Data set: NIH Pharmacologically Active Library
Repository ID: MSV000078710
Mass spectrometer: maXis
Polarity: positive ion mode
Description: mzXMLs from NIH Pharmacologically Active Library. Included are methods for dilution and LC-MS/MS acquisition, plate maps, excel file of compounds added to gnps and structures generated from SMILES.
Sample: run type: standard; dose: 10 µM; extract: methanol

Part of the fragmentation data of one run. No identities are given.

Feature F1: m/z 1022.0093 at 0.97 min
943.997[100]
944.985[49]
297.775[30]
903.064[29]
726.983[27]
623.196[26]
848.332[25]
941.852[24]
719.938[23]
589.500[22]
772.117[22]
507.479[20]
718.801[20]
633.107[20]

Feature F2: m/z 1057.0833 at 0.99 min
943.986[100]
136.071[62]
944.998[32]
134.967[23]
752.243[17]
995.993[15]
341.844[15]
654.905[14]
434.880[13]
121.001[12]
424.865[12]
1039.958[12]
945.942[11]
707.226[10]

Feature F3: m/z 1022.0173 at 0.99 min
943.994[100]
945.012[36]
207.074[35]
944.063[28]
100.999[28]
519.471[26]
848.778[26]
577.764[25]
922.039[25]
944.961[24]
340.844[23]
701.563[23]
873.765[23]
875.296[21]

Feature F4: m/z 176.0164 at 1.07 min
127.002[100]
138.975[100]
106.989[95]
156.961[91]
101.006[86]
158.954[70]
139.104[34]

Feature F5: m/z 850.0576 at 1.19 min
807.992[100]
675.983[50]
809.010[45]
412.926[35]
175.987[30]
551.635[25]
299.919[25]
508.919[24]
473.734[22]
253.976[21]
388.987[21]
807.787[21]
161.038[20]
319.909[20]

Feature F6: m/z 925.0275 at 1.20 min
922.011[100]
923.012[31]
677.974[15]
789.990[11]
565.958[7]
790.984[5]
678.970[4]
657.980[4]
341.936[3]
321.930[3]
247.934[2]
229.920[2]
451.954[2]
175.986[2]

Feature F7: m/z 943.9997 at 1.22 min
944.004[100]
507.977[28]
598.723[28]
746.680[28]
820.354[25]
866.761[24]
716.700[19]
370.939[19]
901.968[19]
749.549[18]
754.062[18]
937.569[17]
445.923[16]
593.741[16]

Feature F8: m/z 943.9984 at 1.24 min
943.989[100]
507.999[23]
566.946[23]
565.937[20]
498.987[19]
489.496[18]
589.964[18]
107.967[17]
864.928[17]
789.988[17]
902.987[16]
498.489[15]
941.486[15]
780.107[14]

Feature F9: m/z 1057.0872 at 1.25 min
943.990[100]
136.075[54]
393.895[23]
137.070[22]
646.706[22]
698.804[22]
995.949[21]
139.060[20]
1057.076[20]
338.991[20]
475.207[19]
602.796[19]
604.820[19]
661.190[19]

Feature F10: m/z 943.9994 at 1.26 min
944.001[100]
442.496[30]
498.583[23]
505.119[23]
424.455[22]
508.008[21]
725.728[21]
498.969[21]
744.218[19]
789.994[18]
657.904[16]
283.160[15]
373.196[15]
854.372[15]

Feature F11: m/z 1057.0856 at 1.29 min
943.978[100]
136.072[83]
640.555[31]
137.079[28]
483.544[28]
738.836[26]
107.967[25]
814.640[25]
625.707[24]
922.021[24]
813.448[22]
480.847[20]
114.105[20]
1040.010[19]

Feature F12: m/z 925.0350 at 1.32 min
922.012[100]
923.011[48]
789.992[15]
677.977[10]
791.003[5]
433.947[5]
321.930[4]
565.962[4]
454.929[4]
250.914[3]
229.944[3]
339.938[3]
453.947[3]
543.959[3]

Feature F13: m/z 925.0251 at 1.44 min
922.009[100]
923.011[38]
789.988[13]
677.970[9]
565.955[5]
790.990[4]
678.979[4]
454.935[3]
925.021[3]
563.964[3]
321.931[3]
922.221[3]
657.972[3]
545.961[2]

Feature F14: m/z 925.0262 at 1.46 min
922.008[100]
923.014[30]
789.987[12]
677.974[11]
321.930[6]
678.974[6]
341.936[4]
565.955[4]
790.982[4]
229.918[3]
234.965[3]
453.944[2]
925.019[2]

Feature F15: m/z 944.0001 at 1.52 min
943.996[100]
498.525[24]
386.978[19]
326.212[19]
763.904[18]
507.990[17]
203.067[15]
512.906[15]
882.926[14]
933.181[13]
641.715[13]
720.852[13]
147.000[13]
901.970[13]

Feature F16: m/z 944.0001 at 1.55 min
943.994[100]
507.484[26]
442.496[25]
507.995[22]
331.996[19]
480.472[19]
396.483[18]
472.976[16]
885.969[16]
556.761[15]
800.023[13]
387.942[13]
674.667[13]
540.830[12]

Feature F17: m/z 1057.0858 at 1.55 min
943.987[100]
136.073[40]
455.953[34]
781.526[26]
79.001[24]
328.830[23]
588.588[23]
383.057[22]
586.697[22]
947.058[22]
138.078[20]
354.392[20]
618.807[19]
1039.941[19]

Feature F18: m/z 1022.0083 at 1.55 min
943.988[100]
428.904[41]
945.014[37]
638.719[36]
245.073[27]
798.189[24]
562.052[23]
843.731[23]
810.658[22]
789.972[22]
587.758[21]
949.264[20]
787.021[18]
799.674[16]

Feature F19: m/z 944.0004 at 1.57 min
943.993[100]
444.160[38]
451.490[38]
424.468[27]
477.854[26]
544.720[24]
623.087[24]
442.494[23]
902.042[23]
171.062[22]
498.505[20]
566.932[20]
673.675[20]
733.011[20]

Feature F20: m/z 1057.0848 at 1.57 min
136.075[100]
943.995[89]
945.009[39]
114.096[31]
137.080[30]
937.259[27]
69.901[24]
137.039[21]
331.365[21]
872.684[20]
678.954[19]
949.350[19]
589.037[17]
631.936[16]

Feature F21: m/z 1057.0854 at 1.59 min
943.993[100]
136.074[33]
945.009[28]
373.877[16]
359.898[15]
850.455[15]
891.920[15]
137.074[15]
893.936[15]
461.720[15]
810.278[15]
836.053[15]
945.080[14]
922.033[13]

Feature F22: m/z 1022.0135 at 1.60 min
943.986[100]
806.803[30]
172.058[27]
482.944[26]
674.714[23]
776.708[23]
528.478[22]
686.625[20]
923.998[20]
135.001[19]
566.946[18]
675.122[17]
945.007[16]
677.694[15]

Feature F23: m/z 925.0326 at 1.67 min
922.008[100]
923.015[42]
789.991[12]
677.974[10]
565.959[5]
790.992[3]
433.941[3]
678.980[2]
341.934[2]
319.942[2]
482.988[2]

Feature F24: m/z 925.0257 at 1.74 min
922.010[100]
923.010[44]
789.982[12]
677.977[11]
565.963[6]
790.978[6]
453.949[6]
247.935[4]
678.992[4]
321.929[3]
678.985[2]
657.962[2]
431.950[2]
545.961[2]

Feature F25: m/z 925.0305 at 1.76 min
922.010[100]
923.014[38]
789.986[16]
677.973[11]
321.932[6]
790.966[5]
565.966[5]
678.977[5]
433.947[3]
342.919[3]
341.932[3]
238.955[3]
545.919[3]
790.997[2]

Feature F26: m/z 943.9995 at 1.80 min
943.986[100]
418.343[36]
450.939[32]
347.973[32]
677.995[29]
508.489[27]
533.785[27]
942.103[25]
873.025[24]
421.226[23]
521.392[23]
238.988[23]
454.755[23]
845.958[21]

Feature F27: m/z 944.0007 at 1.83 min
485.752[100]
489.911[96]
704.598[96]
630.636[89]
442.479[87]
757.657[87]
347.205[85]
443.049[83]
545.961[83]
744.126[83]
862.595[83]
685.056[77]
803.691[77]
885.004[77]

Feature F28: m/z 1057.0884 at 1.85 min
944.002[100]
136.074[78]
944.974[28]
607.300[27]
140.071[25]
137.077[17]
694.843[17]
846.965[17]
828.136[16]
964.050[16]
946.017[15]
949.675[14]
525.882[14]
942.561[14]

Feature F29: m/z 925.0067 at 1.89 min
922.010[100]
923.013[30]
677.976[10]
789.989[8]
565.960[5]
175.986[3]
678.978[3]
790.984[3]
321.930[3]
245.932[3]
250.921[3]
769.970[3]
655.973[3]
247.929[2]

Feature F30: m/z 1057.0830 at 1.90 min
943.984[100]
136.076[79]
944.983[50]
129.991[40]
114.103[38]
137.081[32]
457.215[31]
868.966[31]
941.468[28]
140.033[28]
265.049[26]
923.037[25]
945.980[24]
1038.939[23]

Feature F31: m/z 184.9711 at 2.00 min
126.971[100]
122.966[52]
132.972[49]
156.975[49]
124.971[48]
110.134[42]
100.930[37]
116.976[21]
100.052[15]

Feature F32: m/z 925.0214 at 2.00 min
922.012[100]
923.011[29]
789.994[11]
677.977[8]
565.960[7]
791.003[4]
250.914[3]
321.933[3]
453.950[3]
543.941[2]
921.822[2]
523.945[2]
546.965[2]
791.057[2]

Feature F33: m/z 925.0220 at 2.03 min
922.008[100]
923.012[36]
789.998[11]
677.982[7]
453.944[4]
657.965[4]
565.967[4]
790.986[3]
678.972[3]
320.920[3]
566.944[2]

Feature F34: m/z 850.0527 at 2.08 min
808.005[100]
375.264[25]
342.832[22]
411.787[22]
230.923[21]
419.973[20]
722.782[20]
809.039[19]
101.994[19]
572.014[19]
429.951[18]
431.947[18]
543.935[18]
296.972[17]

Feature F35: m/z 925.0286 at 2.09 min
922.011[100]
923.007[26]
789.988[11]
677.978[7]
565.962[5]
321.924[3]
453.949[3]
791.019[3]
250.911[3]
566.953[3]
790.983[3]
791.003[2]
657.969[2]
341.938[2]

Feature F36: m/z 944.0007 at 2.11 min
534.820[100]
480.490[98]
773.611[95]
330.033[82]
395.485[80]
921.568[77]
902.993[73]
921.997[70]
771.692[68]
581.200[66]
927.069[66]
538.883[61]
585.035[61]
801.307[61]

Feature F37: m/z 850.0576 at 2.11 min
807.999[100]
809.021[40]
808.980[24]
475.000[18]
175.991[18]
328.978[16]
525.773[16]
693.967[16]
699.741[15]
584.149[15]
541.881[14]
655.977[13]
695.982[13]
810.004[13]

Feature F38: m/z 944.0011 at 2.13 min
943.988[100]
773.933[42]
779.652[32]
424.472[31]
606.967[31]
639.438[31]
923.040[30]
374.933[29]
454.933[29]
460.823[27]
634.190[27]
546.985[27]
822.453[27]
544.818[25]

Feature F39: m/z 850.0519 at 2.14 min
807.991[100]
809.006[25]
277.840[19]
507.816[19]
809.058[17]
807.380[17]
523.967[16]
338.746[15]
357.945[15]
471.964[15]
331.217[15]
583.947[14]
340.929[14]
456.977[14]

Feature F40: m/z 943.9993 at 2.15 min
943.987[100]
445.692[25]
714.188[22]
442.475[21]
451.476[19]
637.251[19]
773.257[19]
941.462[18]
359.038[17]
570.763[17]
188.978[17]
633.904[17]
781.080[17]
861.029[17]

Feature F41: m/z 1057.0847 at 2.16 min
943.974[100]
136.071[70]
944.959[28]
108.914[25]
137.075[23]
340.867[23]
114.098[22]
139.001[19]
995.957[19]
422.882[15]
996.006[14]
963.760[14]
456.820[13]
946.018[13]

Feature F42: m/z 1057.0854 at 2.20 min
943.991[100]
136.072[56]
944.994[38]
1040.031[30]
132.112[26]
403.961[26]
400.767[25]
945.571[22]
946.044[22]
618.307[21]
944.121[21]
137.074[21]
963.026[21]
664.902[19]

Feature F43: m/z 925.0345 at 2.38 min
922.008[100]
923.008[31]
789.995[15]
677.971[12]
453.955[9]
922.155[6]
321.927[6]
790.999[6]
565.968[5]
545.957[4]
922.347[3]
501.938[3]
922.201[2]
434.938[2]

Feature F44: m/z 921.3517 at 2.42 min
789.988[100]
677.980[57]
565.962[28]
543.960[27]
321.931[27]
790.993[27]
453.954[25]
433.945[20]
247.931[19]
454.927[19]
678.970[16]
341.942[16]
657.970[15]
432.924[14]

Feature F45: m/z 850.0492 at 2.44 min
807.998[100]
539.054[29]
633.995[26]
651.757[25]
319.927[21]
655.936[21]
129.985[20]
463.857[20]
541.964[19]
795.941[19]
850.044[19]
321.934[19]
677.695[18]
564.821[18]

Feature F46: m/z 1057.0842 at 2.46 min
943.984[100]
136.074[82]
945.014[45]
46.914[23]
400.197[20]
760.987[20]
794.689[20]
905.082[20]
450.926[20]
889.729[20]
1000.037[19]
922.034[18]
945.931[18]
949.914[18]

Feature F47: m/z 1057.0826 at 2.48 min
943.995[100]
136.075[60]
945.001[33]
1039.921[25]
608.777[21]
787.876[20]
799.195[20]
482.827[19]
902.013[19]
81.116[18]
706.094[18]
826.597[17]
140.066[17]
756.759[17]

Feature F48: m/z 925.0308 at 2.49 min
922.011[100]
923.012[44]
789.988[12]
677.979[8]
321.926[6]
565.962[5]
790.992[4]
431.942[4]
453.954[3]
678.972[3]
433.942[3]
925.040[3]
543.967[2]
250.913[2]

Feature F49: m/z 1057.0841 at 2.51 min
943.995[100]
136.074[60]
944.979[21]
944.124[19]
137.076[15]
779.602[13]
993.960[13]
1022.944[13]
942.934[12]
483.763[10]
556.329[10]
581.996[10]
751.387[10]
902.019[10]

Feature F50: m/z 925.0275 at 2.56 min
922.007[100]
923.008[27]
789.992[12]
565.958[8]
677.975[7]
678.967[5]
250.910[4]
453.948[4]
925.022[3]
790.995[3]
321.922[3]
922.165[3]
340.932[3]
247.929[2]

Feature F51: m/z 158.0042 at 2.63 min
133.979[100]
152.949[45]
134.976[36]
115.977[35]

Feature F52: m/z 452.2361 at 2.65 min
110.097[100]
138.090[98]
190.111[63]
130.054[57]
193.056[55]
176.049[49]
56.960[47]
170.062[47]
125.007[45]
268.929[45]
44.994[41]
191.118[41]
140.099[38]
135.093[36]

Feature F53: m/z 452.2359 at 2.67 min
138.093[100]
110.098[67]
165.099[53]
224.099[40]
223.083[33]
191.116[33]
125.002[28]
149.102[26]
130.056[25]
170.062[24]
137.085[21]
222.081[19]
236.092[19]
111.093[19]

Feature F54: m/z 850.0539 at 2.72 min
808.003[100]
809.029[37]
431.959[25]
539.927[25]
339.072[22]
452.932[21]
655.954[21]
403.797[20]
510.263[20]
652.077[20]
275.900[19]
676.079[19]
456.144[19]
469.339[19]

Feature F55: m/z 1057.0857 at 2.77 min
943.986[100]
136.073[79]
945.000[29]
809.763[26]
827.822[20]
454.551[19]
138.050[18]
644.719[17]
944.102[17]
945.999[16]
441.994[14]
137.074[13]
902.037[13]
944.261[13]

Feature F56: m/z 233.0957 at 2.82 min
91.058[100]
165.059[52]
96.069[40]
108.995[40]
162.080[40]
137.018[35]
121.060[29]

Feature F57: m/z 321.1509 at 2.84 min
188.048[100]
125.006[74]
130.055[52]
126.012[36]
142.055[35]
193.057[35]
191.121[34]
276.016[34]
189.053[31]
135.094[29]
165.104[28]
156.076[25]
102.038[24]
168.968[24]

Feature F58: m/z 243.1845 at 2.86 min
102.092[100]
123.116[41]
103.095[11]
184.168[9]
94.061[8]
121.101[7]
108.087[7]
53.900[6]
89.030[6]
124.127[6]
101.088[5]
95.089[5]
88.093[5]
141.112[5]

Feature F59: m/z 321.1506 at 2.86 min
188.051[100]
125.007[93]
276.024[78]
176.049[55]
97.077[52]
274.025[49]
156.075[47]
167.075[47]
136.021[46]
142.055[45]
175.920[39]
236.105[39]
136.100[37]
141.050[37]

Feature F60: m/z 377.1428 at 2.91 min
191.117[100]
165.104[94]
224.098[79]
148.076[77]
177.102[73]
225.097[54]
130.056[51]
166.101[51]
178.104[49]
149.095[39]
164.092[39]
192.129[36]
170.966[35]
98.085[34]
